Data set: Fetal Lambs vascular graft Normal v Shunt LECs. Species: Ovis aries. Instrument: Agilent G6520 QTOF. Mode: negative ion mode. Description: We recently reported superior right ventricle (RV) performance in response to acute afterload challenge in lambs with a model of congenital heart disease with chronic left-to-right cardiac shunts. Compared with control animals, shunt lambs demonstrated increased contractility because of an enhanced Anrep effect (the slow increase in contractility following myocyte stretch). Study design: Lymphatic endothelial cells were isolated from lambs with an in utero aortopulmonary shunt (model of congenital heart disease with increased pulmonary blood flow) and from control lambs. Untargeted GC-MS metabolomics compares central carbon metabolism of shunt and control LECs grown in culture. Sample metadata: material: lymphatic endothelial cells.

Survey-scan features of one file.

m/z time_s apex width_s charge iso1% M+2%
1032.801 791 1.4e3 33 - - -
397.010 792 5.1e3 14 - - -
291.054 792 4.4e3 35 - - -
1138.766 792 1.9e3 33 - - -
201.024 792 1.3e3 58 - - -
749.821 793 3.4e3 35 - - -
333.066 793 3.1e3 32 - - -
1098.774 793 2.7e3 32 - - -
235.007 793 2.5e3 38 - - -
908.747 793 2.3e3 37 - - -
251.062 793 2.1e3 31 - - -
1014.724 793 1.8e3 10 - - -
1182.612 793 1.7e3 53 - - -
1087.706 793 1.4e3 37 - - -
652.787 794 4.9e3 64 - - -
267.094 794 3.4e3 38 - - -
99.006 794 2.2e3 207 - - -
439.030 794 1.9e3 24 - - -
402.786 794 1.6e3 7 - - -
484.884 794 1.4e3 9 - - -
1034.727 795 1.5e3 35 - - -
875.781 796 2.6e3 40 - - -
926.839 796 1.7e3 23 - - -
479.004 796 1.4e3 10 - - -
359.038 796 1.3e3 33 - - -
397.012 797 4.7e3 17 - - -
855.785 797 2.9e3 43 - - -
928.766 797 1.8e3 47 - - -
1162.614 797 1.8e3 52 - - -
858.714 797 1.6e3 45 - - -
714.908 798 1.8e3 38 - - -
981.743 798 1.7e3 37 - - -
353.942 798 1.4e3 62 - - -
772.246 799 1.4e3 44 - - -
350.875 800 1.4e3 8 - - -
1037.149 801 1.3e3 42 2 124 -
822.799 802 2.8e3 41 - - -
772.754 802 1.5e3 40 - - -
640.780 802 1.5e3 29 - - -
562.800 803 3.9e3 67 - - -
484.893 803 1.5e3 7 - - -
1195.595 803 1.4e3 46 - - -
633.295 803 1.3e3 41 - - -
1014.713 804 1.8e3 37 - - -
663.854 804 1.8e3 41 - - -
877.705 805 4.3e3 70 - - -
1056.647 805 2.4e3 64 - - -
961.748 805 2.3e3 32 - - -
189.944 805 1.8e3 47 - - -
498.901 806 2.3e3 7 - - -
300.986 806 2.0e3 40 - - -
397.007 807 3.2e3 7 - - -
192.996 807 2.2e3 7 - - -
584.785 807 1.9e3 21 - - -
306.076 808 1.9e3 9 - - -
1109.631 808 1.7e3 55 - - -
478.825 808 1.7e3 38 - - -
394.848 808 1.4e3 31 - - -
256.922 809 4.4e3 30 - - -
540.818 809 4.1e3 75 - - -
838.053 809 2.1e3 28 - - -
560.827 809 1.3e3 19 - - -
950.684 810 2.8e3 63 - - -
683.437 810 2.0e3 36 - - -
280.898 810 1.9e3 69 - - -
732.092 810 1.5e3 34 - - -
1003.665 811 2.5e3 60 1 23 -
984.689 811 2.4e3 68 - - -
263.027 811 2.3e3 10 - - -
189.946 811 1.8e3 10 - - -
789.407 811 1.8e3 8 - - -
898.211 811 1.4e3 17 - - -
1142.614 812 3.6e3 59 - - -
1089.632 812 2.4e3 59 - - -
428.851 812 1.8e3 41 - - -
207.006 813 3.9e3 51 - - -
198.966 813 2.8e3 70 - - -
375.876 813 2.2e3 15 - - -
1014.691 813 1.5e3 8 - - -
931.184 813 1.4e3 28 - - -
984.159 813 1.4e3 37 - - -
242.959 814 3.8e3 61 - - -
283.264 814 3.5e3 283 1 28 -
386.860 814 3.0e3 62 - - -
526.828 814 2.7e3 25 - - -
754.077 814 2.3e3 28 - - -
218.985 814 2.1e3 26 - - -
696.823 814 1.9e3 18 - - -
932.695 814 1.8e3 68 - - -
353.874 814 1.8e3 35 - - -
666.278 814 1.6e3 51 - - -
414.808 814 1.6e3 12 - - -
534.813 814 1.6e3 49 - - -
613.799 815 3.1e3 83 - - -
496.833 815 1.4e3 70 - - -
983.668 816 3.5e3 34 - - -
1116.637 816 3.1e3 70 1 26 -
613.297 816 1.9e3 44 - - -
322.889 816 1.5e3 74 - - -
171.137 816 1.4e3 9 - - -
799.727 816 1.3e3 32 - - -
434.854 817 4.7e3 66 - - -
844.721 817 4.4e3 70 1 14 -
333.879 817 4.0e3 66 - - -
897.702 817 3.4e3 70 - - -
254.900 817 3.1e3 49 - - -
192.998 817 2.7e3 11 - - -
453.848 817 2.7e3 64 - - -
789.398 817 2.1e3 44 - - -
401.367 817 1.8e3 44 - - -
873.373 817 1.7e3 36 - - -
522.856 817 1.6e3 13 - - -
324.948 817 1.4e3 23 - - -
240.969 818 4.3e3 211 - - -
931.691 818 3.7e3 61 - - -
164.979 818 3.3e3 75 - - -
412.825 818 1.7e3 63 - - -
860.045 818 1.5e3 65 - - -
739.257 818 1.5e3 65 - - -
693.761 818 1.3e3 27 - - -
825.726 819 3.9e3 66 - - -
249.012 819 2.4e3 30 - - -
719.260 819 2.0e3 65 - - -
825.221 819 1.5e3 37 - - -
633.292 819 1.4e3 30 - - -
1030.013 821 3.0e3 80 - - -
767.410 821 2.2e3 47 - - -
895.363 821 1.6e3 46 - - -
666.283 821 1.5e3 12 - - -
456.836 822 3.9e3 67 - - -
156.954 822 1.7e3 21 - - -
686.274 822 1.6e3 59 2 61 -
212.937 822 1.5e3 54 - - -
580.308 822 1.5e3 61 2 75 -
474.838 822 1.3e3 11 - - -
772.239 823 1.8e3 24 - - -
560.313 823 1.4e3 37 - - -
454.875 824 2.5e3 42 - - -
368.884 824 2.0e3 65 - - -
291.056 824 1.6e3 5 - - -
235.006 825 4.5e3 27 - - -
996.010 825 3.2e3 153 - - -
983.995 825 3.1e3 104 - - -
826.723 825 1.9e3 7 - - -
401.869 827 3.9e3 62 - - -
189.943 827 2.5e3 10 - - -
348.905 827 2.1e3 41 - - -
738.720 829 4.9e3 6 1 10 -
256.917 829 2.7e3 19 - - -
931.643 829 2.7e3 6 - - -
167.075 829 2.5e3 6 - - -
458.888 829 2.4e3 6 - - -
826.691 829 1.6e3 6 - - -
646.781 830 1.7e3 16 - - -
864.676 831 4.1e3 6 - - -
402.860 831 3.0e3 6 - - -
652.758 831 2.8e3 6 - - -
185.084 831 2.1e3 6 - - -
248.964 832 4.0e3 6 - - -
162.955 832 3.9e3 6 - - -
456.815 832 3.6e3 6 - - -
164.973 832 3.1e3 6 - - -
189.936 832 2.5e3 6 - - -
172.953 832 2.4e3 11 - - -
526.804 832 1.8e3 6 - - -
352.849 832 1.4e3 6 - - -
507.834 833 2.0e3 82 - - -
840.710 833 1.5e3 21 - - -
825.727 835 2.5e3 17 1 44 -
562.800 835 2.3e3 42 - - -
189.944 836 2.5e3 38 - - -
272.958 836 1.3e3 12 - - -
559.812 837 5.0e3 13 - - -
310.933 837 4.7e3 19 - - -
482.870 837 2.1e3 28 - - -
167.079 837 1.5e3 15 - - -
222.930 837 1.5e3 13 - - -
376.905 838 3.8e3 26 1 11 -
375.868 838 1.7e3 16 - - -
335.900 838 1.5e3 37 - - -
386.860 838 1.5e3 22 - - -
605.995 838 1.5e3 12 - - -
221.016 839 5.0e3 12 - - -
296.913 839 2.3e3 21 - - -
866.005 839 2.3e3 140 - - -
526.829 839 1.4e3 16 - - -
295.906 840 2.6e3 35 - - -
402.874 840 2.2e3 18 - - -
232.964 840 1.5e3 13 - - -
156.955 841 1.6e3 25 - - -
256.913 842 1.9e3 7 - - -
162.961 843 3.8e3 54 - - -
168.835 843 2.4e3 64 - - -
335.898 843 1.7e3 30 - - -
138.870 843 1.6e3 12 - - -
252.902 844 2.0e3 117 - - -
179.012 844 1.7e3 5 - - -
348.907 844 1.6e3 12 - - -
136.872 845 1.8e3 184 - - -
268.924 846 1.9e3 38 - - -
